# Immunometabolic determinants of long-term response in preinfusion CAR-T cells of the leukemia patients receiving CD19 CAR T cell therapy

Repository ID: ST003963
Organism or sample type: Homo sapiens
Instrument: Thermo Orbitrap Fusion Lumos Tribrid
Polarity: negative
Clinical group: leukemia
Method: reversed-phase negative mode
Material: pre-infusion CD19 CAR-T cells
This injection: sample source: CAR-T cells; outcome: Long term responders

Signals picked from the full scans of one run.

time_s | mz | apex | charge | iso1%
464 | 307.0014 | 2.7e5 | - | -
464 | 397.0308 | 1.9e5 | - | -
464 | 293.0040 | 1.6e5 | - | -
464 | 411.0470 | 1.1e5 | - | -
464 | 431.0531 | 6.9e4 | - | -
464 | 547.0233 | 6.4e4 | - | -
464 | 885.5532 | 6.0e4 | - | -
464 | 363.0458 | 5.2e4 | - | -
465 | 254.9871 | 2.4e5 | - | -
465 | 401.0426 | 2.0e5 | - | -
465 | 306.9829 | 1.5e5 | - | -
465 | 180.0669 | 1.2e5 | - | -
465 | 243.0066 | 1.0e5 | - | -
465 | 128.9969 | 6.9e4 | - | -
465 | 395.0519 | 6.0e4 | - | -
465 | 523.0043 | 5.8e4 | - | -
465 | 521.0269 | 5.4e4 | - | -
465 | 194.9249 | 5.0e4 | - | -
466 | 202.4729 | 3.1e5 | - | -
466 | 473.2836 | 2.3e5 | - | -
466 | 367.0206 | 2.3e5 | - | -
466 | 342.0083 | 6.0e4 | - | -
466 | 448.9881 | 5.6e4 | - | -
466 | 394.8916 | 5.0e4 | - | -
466 | 332.9986 | 3.4e5 | - | -
466 | 383.0152 | 3.3e5 | - | -
466 | 415.0217 | 3.1e5 | - | -
466 | 295.0013 | 2.6e5 | - | -
466 | 299.0132 | 2.3e5 | - | -
466 | 221.1550 | 2.1e5 | - | -
466 | 347.0143 | 2.1e5 | - | -
466 | 187.1344 | 1.5e5 | - | -
466 | 808.2867 | 1.2e5 | - | -
466 | 309.0170 | 1.2e5 | - | -
466 | 521.0457 | 8.8e4 | - | -
466 | 502.9980 | 5.7e4 | - | -
467 | 236.1058 | 3.0e5 | - | -
467 | 312.9923 | 2.4e5 | - | -
467 | 328.9865 | 1.8e5 | - | -
467 | 743.5452 | 5.9e4 | - | -
467 | 321.0355 | 5.0e4 | - | -
467 | 365.0051 | 3.0e5 | - | -
467 | 298.9766 | 2.0e5 | - | -
467 | 829.5815 | 6.0e4 | - | -
467 | 187.9422 | 5.8e4 | - | -
467 | 145.9311 | 5.6e4 | - | -
467 | 248.0803 | 5.4e4 | - | -
468 | 379.0206 | 2.1e5 | - | -
468 | 209.0846 | 6.7e4 | - | -
468 | 561.0206 | 6.3e4 | - | -
468 | 609.0392 | 5.9e4 | - | -
468 | 166.9936 | 5.7e4 | - | -
468 | 513.0004 | 5.5e4 | - | -
468 | 406.0215 | 4.9e4 | - | -
468 | 368.9994 | 2.9e5 | - | -
468 | 311.0135 | 2.3e5 | - | -
468 | 285.1267 | 1.5e5 | - | -
468 | 207.1383 | 1.4e5 | - | -
468 | 331.0201 | 1.3e5 | - | -
468 | 241.1447 | 1.2e5 | - | -
468 | 293.0225 | 1.1e5 | - | -
468 | 325.0290 | 9.8e4 | - | -
470 | 324.9926 | 2.5e5 | - | -
470 | 429.0374 | 2.1e5 | - | -
470 | 339.0262 | 1.3e5 | - | -
470 | 509.0445 | 1.2e5 | - | -
470 | 393.0363 | 9.9e4 | - | -
470 | 391.0406 | 7.3e4 | - | -
470 | 313.2395 | 6.9e4 | - | -
470 | 201.9993 | 1.7e5 | - | -
470 | 587.0377 | 5.8e4 | - | -
471 | 201.6820 | 3.3e5 | - | -
471 | 354.9840 | 1.7e5 | - | -
471 | 366.9840 | 1.4e5 | - | -
471 | 381.0363 | 1.4e5 | - | -
471 | 420.2515 | 3.4e5 | 1 | 29
471 | 201.9080 | 9.6e4 | - | -
471 | 443.0535 | 9.0e4 | - | -
471 | 233.1548 | 8.6e4 | - | -
471 | 545.0073 | 7.1e4 | - | -
471 | 173.0035 | 6.3e4 | - | -
472 | 298.9943 | 3.0e5 | - | -
472 | 357.0169 | 2.7e5 | - | -
472 | 289.0099 | 1.9e5 | - | -
472 | 202.0342 | 1.4e5 | - | -
472 | 334.9777 | 1.4e5 | - | -
472 | 283.0195 | 9.7e4 | - | -
472 | 399.0465 | 6.7e4 | - | -
472 | 365.0421 | 5.9e4 | - | -
472 | 313.0291 | 5.9e4 | - | -
472 | 416.0251 | 5.6e4 | - | -
472 | 561.0382 | 5.3e4 | - | -
472 | 371.0150 | 3.5e5 | - | -
472 | 302.9881 | 3.3e5 | - | -
472 | 344.9987 | 2.7e5 | - | -
472 | 327.0079 | 2.4e5 | - | -
472 | 359.0144 | 2.3e5 | - | -
472 | 202.1156 | 2.2e5 | - | -
472 | 290.9883 | 1.9e5 | - | -
472 | 295.0188 | 1.3e5 | - | -
472 | 413.0427 | 1.3e5 | - | -
472 | 537.0399 | 8.5e4 | - | -
472 | 315.2551 | 7.6e4 | - | -
472 | 583.0242 | 6.6e4 | - | -
472 | 333.0356 | 6.1e4 | - | -
473 | 370.9955 | 3.2e5 | - | -
473 | 269.0029 | 2.6e5 | - | -
473 | 341.0237 | 1.2e5 | - | -
474 | 309.1715 | 2.5e5 | - | -
474 | 283.1922 | 7.6e4 | - | -
474 | 549.0203 | 6.1e4 | - | -
474 | 232.9848 | 2.2e5 | - | -
475 | 301.0108 | 1.8e5 | - | -
475 | 270.9818 | 1.5e5 | - | -
475 | 415.0586 | 1.2e5 | - | -
475 | 423.0468 | 6.2e4 | - | -
475 | 350.9894 | 2.9e5 | - | -
475 | 399.0268 | 2.6e5 | - | -
475 | 286.9938 | 2.3e5 | - | -
475 | 457.0310 | 2.0e5 | - | -
475 | 282.9818 | 1.9e5 | - | -
475 | 559.0419 | 1.5e5 | - | -
475 | 330.9830 | 1.4e5 | - | -
475 | 351.0262 | 1.1e5 | - | -
475 | 471.0476 | 8.9e4 | - | -
475 | 166.9937 | 7.1e4 | - | -
475 | 491.0549 | 7.0e4 | - | -
475 | 470.9908 | 6.3e4 | - | -
476 | 397.0114 | 3.4e5 | - | -
476 | 292.9860 | 1.8e5 | - | -
476 | 356.9801 | 1.7e5 | - | -
476 | 258.0526 | 1.2e5 | - | -
476 | 344.9801 | 9.9e4 | - | -
476 | 474.2873 | 8.4e4 | - | -
476 | 308.9802 | 8.3e4 | - | -
476 | 385.0114 | 3.2e5 | - | -
476 | 383.0324 | 1.4e5 | - | -
476 | 327.0254 | 1.2e5 | - | -
476 | 371.0327 | 9.3e4 | - | -
476 | 345.0360 | 7.6e4 | - | -
477 | 373.0300 | 1.0e5 | - | -
479 | 178.2922 | 2.8e5 | - | -
479 | 349.0112 | 2.3e5 | - | -
479 | 595.0234 | 8.3e4 | - | -
479 | 346.9772 | 7.6e4 | - | -
480 | 343.0012 | 3.4e5 | - | -
480 | 364.9856 | 1.5e5 | - | -
480 | 359.0332 | 9.2e4 | - | -
480 | 392.0053 | 8.8e4 | - | -
480 | 515.0359 | 7.4e4 | - | -
480 | 365.0416 | 6.9e4 | - | -
480 | 375.0078 | 3.2e5 | - | -
480 | 409.0307 | 1.6e5 | - | -
480 | 417.0370 | 1.5e5 | - | -
480 | 399.0459 | 6.1e4 | - | -
481 | 445.0494 | 1.2e5 | - | -
481 | 134.8949 | 8.4e4 | - | -
481 | 565.0335 | 7.9e4 | - | -
482 | 132.9236 | 7.7e4 | - | -
482 | 118.9245 | 5.9e4 | - | -
483 | 345.0167 | 2.1e5 | - | -
483 | 433.0488 | 1.9e5 | - | -
483 | 421.0301 | 1.9e5 | - | -
483 | 336.9737 | 1.1e5 | - | -
483 | 435.0457 | 7.5e4 | - | -
483 | 407.0146 | 2.7e5 | - | -
483 | 435.0277 | 2.4e5 | - | -
483 | 463.0403 | 1.8e5 | - | -
483 | 475.0597 | 6.9e4 | - | -
483 | 248.9606 | 6.5e4 | - | -
484 | 447.0280 | 3.1e5 | - | -
484 | 191.1081 | 2.9e5 | - | -
484 | 431.0333 | 2.6e5 | - | -
484 | 271.1921 | 2.4e5 | - | -
484 | 808.2862 | 1.7e5 | - | -
484 | 313.2393 | 1.6e5 | - | -
484 | 363.0262 | 1.6e5 | - | -
484 | 380.9803 | 1.0e5 | - | -
484 | 161.0459 | 8.9e4 | - | -
484 | 255.0265 | 8.7e4 | - | -
484 | 589.0332 | 7.8e4 | - | -
485 | 443.0151 | 2.7e5 | - | -
485 | 378.9842 | 1.2e5 | - | -
485 | 609.0393 | 7.4e4 | - | -
485 | 401.0231 | 2.3e5 | - | -
486 | 447.0087 | 3.1e5 | - | -
486 | 285.2077 | 3.1e5 | - | -
486 | 449.0242 | 3.0e5 | - | -
486 | 418.9966 | 3.0e5 | - | -
486 | 421.0123 | 3.0e5 | - | -
486 | 387.0079 | 2.8e5 | - | -
486 | 331.0017 | 2.7e5 | - | -
486 | 202.0408 | 2.7e5 | - | -
486 | 403.0213 | 2.6e5 | - | -
486 | 479.0345 | 2.3e5 | - | -
486 | 485.0252 | 2.2e5 | - | -
486 | 398.9903 | 2.1e5 | - | -
486 | 400.9867 | 1.9e5 | - | -
486 | 375.0261 | 1.9e5 | - | -
486 | 389.0237 | 1.7e5 | - | -
486 | 521.0444 | 1.2e5 | - | -
486 | 395.0329 | 1.2e5 | - | -
487 | 394.9958 | 3.2e5 | - | -
487 | 403.0020 | 3.1e5 | - | -
487 | 439.0028 | 2.9e5 | - | -
487 | 427.0025 | 2.9e5 | - | -
487 | 367.0017 | 2.9e5 | - | -
487 | 471.0090 | 2.8e5 | - | -
487 | 293.1765 | 2.8e5 | - | -
487 | 382.9960 | 2.7e5 | - | -
487 | 395.0147 | 2.5e5 | - | -
487 | 420.9931 | 2.4e5 | - | -
487 | 343.0200 | 2.3e5 | - | -
487 | 441.0183 | 2.1e5 | - | -
487 | 266.9873 | 2.0e5 | - | -
487 | 362.9895 | 2.0e5 | - | -
487 | 445.0317 | 1.8e5 | - | -
487 | 545.0257 | 1.6e5 | - | -
487 | 493.0506 | 1.5e5 | - | -
487 | 448.9873 | 1.5e5 | - | -
487 | 525.0568 | 1.0e5 | - | -
487 | 186.9996 | 9.3e4 | - | -
487 | 437.0426 | 8.9e4 | - | -
487 | 571.0227 | 8.8e4 | - | -
487 | 204.9886 | 8.5e4 | - | -
487 | 457.0495 | 8.5e4 | - | -
487 | 425.0429 | 8.4e4 | - | -
487 | 431.0525 | 8.4e4 | - | -
487 | 406.0211 | 6.9e4 | - | -
487 | 445.0122 | 3.2e5 | - | -
487 | 389.0058 | 3.1e5 | - | -
487 | 429.0179 | 3.1e5 | - | -
487 | 453.0187 | 3.0e5 | - | -
487 | 427.0213 | 2.7e5 | - | -
487 | 503.0158 | 2.6e5 | - | -
487 | 463.0029 | 2.4e5 | - | -
487 | 475.0215 | 2.4e5 | - | -
487 | 392.9810 | 2.0e5 | - | -
487 | 442.9962 | 2.0e5 | - | -
487 | 369.0168 | 2.0e5 | - | -
487 | 507.0280 | 1.8e5 | - | -
487 | 377.0238 | 1.8e5 | - | -
487 | 391.0207 | 1.7e5 | - | -
487 | 423.0272 | 1.6e5 | - | -
487 | 449.0436 | 1.5e5 | - | -
487 | 475.0400 | 1.3e5 | - | -
487 | 361.0301 | 1.2e5 | - | -
487 | 507.0466 | 1.1e5 | - | -
487 | 447.0464 | 7.9e4 | - | -
487 | 447.0652 | 7.9e4 | - | -
487 | 535.0416 | 7.7e4 | - | -
487 | 549.0009 | 6.9e4 | - | -
487 | 194.9250 | 6.9e4 | - | -
488 | 461.0057 | 3.1e5 | - | -
488 | 377.0051 | 3.0e5 | - | -
488 | 363.0082 | 2.8e5 | - | -
488 | 432.9931 | 2.7e5 | - | -
488 | 424.9871 | 1.7e5 | - | -
488 | 453.0367 | 1.7e5 | - | -
488 | 443.0338 | 1.6e5 | - | -
488 | 441.0372 | 1.4e5 | - | -
488 | 304.9858 | 1.4e5 | - | -
488 | 415.0394 | 1.2e5 | - | -
488 | 403.0391 | 1.1e5 | - | -
488 | 577.0128 | 7.9e4 | - | -
488 | 405.0363 | 7.7e4 | - | -
488 | 870.5512 | 7.6e4 | - | -
488 | 591.0497 | 7.3e4 | - | -
488 | 451.0399 | 3.2e5 | - | -
488 | 461.0442 | 1.6e5 | - | -
488 | 497.0618 | 1.0e5 | - | -
489 | 301.1666 | 1.3e5 | - | -
489 | 392.9991 | 3.4e5 | - | -
489 | 380.9991 | 3.1e5 | - | -
489 | 406.9964 | 2.8e5 | - | -
489 | 202.1122 | 2.6e5 | - | -
489 | 412.9870 | 1.9e5 | - | -
489 | 477.0380 | 1.5e5 | - | -
490 | 497.0252 | 2.8e5 | - | -
490 | 393.0176 | 2.7e5 | - | -
490 | 473.0247 | 2.0e5 | - | -
490 | 465.0370 | 1.2e5 | - | -
490 | 202.1229 | 9.5e4 | - | -
490 | 472.9870 | 7.3e4 | - | -
491 | 311.1868 | 1.6e5 | - | -
491 | 129.9367 | 8.8e4 | - | -
491 | 340.9855 | 2.4e5 | - | -
491 | 433.0298 | 1.7e5 | - | -
491 | 484.9870 | 6.7e4 | - | -
492 | 202.1153 | 1.7e5 | - | -
492 | 411.0272 | 1.7e5 | - | -
492 | 111.0202 | 7.3e4 | - | -
492 | 372.9919 | 3.1e5 | - | -
492 | 461.0248 | 2.3e5 | - | -
492 | 413.0245 | 2.1e5 | - | -
492 | 388.9864 | 2.0e5 | - | -
492 | 320.9793 | 1.2e5 | - | -
492 | 416.9814 | 9.4e4 | - | -
492 | 248.9606 | 7.8e4 | - | -
493 | 381.0173 | 2.6e5 | - | -
493 | 425.0056 | 2.6e5 | - | -
493 | 456.9933 | 1.9e5 | - | -
493 | 422.9900 | 1.6e5 | - | -
493 | 455.0342 | 1.5e5 | - | -
493 | 555.0476 | 9.4e4 | - | -
493 | 129.0197 | 9.2e4 | - | -
493 | 571.0224 | 7.4e4 | - | -
493 | 475.0594 | 6.5e4 | - | -
493 | 407.0333 | 1.3e5 | - | -
493 | 206.9872 | 7.9e4 | - | -
493 | 294.9822 | 7.7e4 | - | -
493 | 581.0263 | 7.1e4 | - | -
493 | 581.0068 | 6.7e4 | - | -
494 | 451.0027 | 3.3e5 | - | -
494 | 409.0116 | 2.7e5 | - | -
494 | 439.0206 | 2.6e5 | - | -
494 | 360.9927 | 2.4e5 | - | -
494 | 386.9904 | 2.2e5 | - | -
494 | 459.0278 | 2.0e5 | - | -
494 | 384.9932 | 2.0e5 | - | -
494 | 465.0556 | 1.6e5 | - | -
494 | 368.9800 | 1.4e5 | - | -
494 | 402.9839 | 1.3e5 | - | -
494 | 245.0043 | 8.5e4 | - | -
494 | 306.9828 | 7.4e4 | - | -
494 | 513.0571 | 7.3e4 | - | -
495 | 481.0306 | 2.6e5 | - | -
495 | 430.9963 | 2.6e5 | - | -
495 | 471.0275 | 2.0e5 | - | -
495 | 352.9862 | 1.9e5 | - | -
495 | 623.0561 | 6.2e4 | - | -
495 | 655.1499 | 3.4e5 | - | -
496 | 477.0185 | 2.6e5 | - | -
496 | 495.0463 | 1.5e5 | - | -
496 | 222.9996 | 1.0e5 | - | -
496 | 487.0406 | 1.0e5 | - | -
497 | 419.0144 | 3.3e5 | - | -
497 | 473.0053 | 3.3e5 | - | -
497 | 431.0151 | 3.2e5 | - | -
497 | 808.3134 | 3.0e5 | - | -
497 | 457.0118 | 2.7e5 | - | -
497 | 488.9995 | 2.5e5 | - | -
497 | 525.0189 | 2.3e5 | - | -
497 | 202.1129 | 2.0e5 | - | -
497 | 483.0277 | 2.0e5 | - | -
497 | 512.9995 | 1.9e5 | - | -
497 | 410.9902 | 1.8e5 | - | -
497 | 567.0287 | 1.6e5 | - | -
497 | 414.9842 | 1.5e5 | - | -
497 | 428.9811 | 1.1e5 | - | -
497 | 519.0475 | 8.6e4 | - | -
497 | 253.0103 | 7.7e4 | - | -
497 | 371.0323 | 7.4e4 | - | -
497 | 467.0344 | 2.0e5 | - | -
497 | 332.9788 | 8.7e4 | - | -
498 | 509.0250 | 2.2e5 | - | -
498 | 425.0243 | 2.0e5 | - | -
498 | 427.0407 | 1.1e5 | - | -
498 | 166.9939 | 8.4e4 | - | -
498 | 452.9993 | 3.0e5 | - | -
498 | 396.9924 | 2.8e5 | - | -
498 | 202.1154 | 2.5e5 | - | -
498 | 202.1264 | 1.9e5 | - | -
498 | 808.2862 | 1.9e5 | - | -
498 | 631.0432 | 1.1e5 | - | -
498 | 541.0519 | 1.0e5 | - | -
498 | 518.9901 | 9.8e4 | - | -
498 | 178.9940 | 9.7e4 | - | -
498 | 462.9842 | 9.5e4 | - | -
498 | 256.9851 | 8.7e4 | - | -
498 | 589.0123 | 7.5e4 | - | -
499 | 201.3522 | 3.1e5 | - | -
499 | 202.8092 | 3.0e5 | - | -
499 | 404.9990 | 2.6e5 | - | -
499 | 529.0314 | 2.5e5 | - | -
499 | 539.0348 | 1.8e5 | - | -
499 | 146.9237 | 1.3e5 | - | -
499 | 439.0397 | 1.1e5 | - | -
499 | 537.0380 | 1.1e5 | - | -
499 | 460.9871 | 1.1e5 | - | -
499 | 529.0684 | 9.0e4 | - | -
499 | 542.9904 | 8.5e4 | - | -
500 | 493.0122 | 2.4e5 | - | -
500 | 509.0056 | 1.9e5 | - | -
500 | 561.0378 | 1.8e5 | - | -
500 | 446.9899 | 1.6e5 | - | -
500 | 547.0594 | 1.2e5 | - | -
500 | 504.9934 | 1.0e5 | - | -
500 | 609.0390 | 9.8e4 | - | -
500 | 299.2236 | 9.2e4 | - | -
500 | 445.0487 | 7.5e4 | - | -
500 | 411.0083 | 3.4e5 | - | -
500 | 416.9993 | 3.2e5 | - | -
500 | 408.9926 | 3.1e5 | - | -
500 | 413.0057 | 3.0e5 | - | -
500 | 499.0215 | 2.6e5 | - | -
500 | 535.0223 | 2.2e5 | - | -
500 | 483.0463 | 2.2e5 | - | -
500 | 521.0248 | 2.0e5 | - | -
500 | 541.0314 | 2.0e5 | - | -
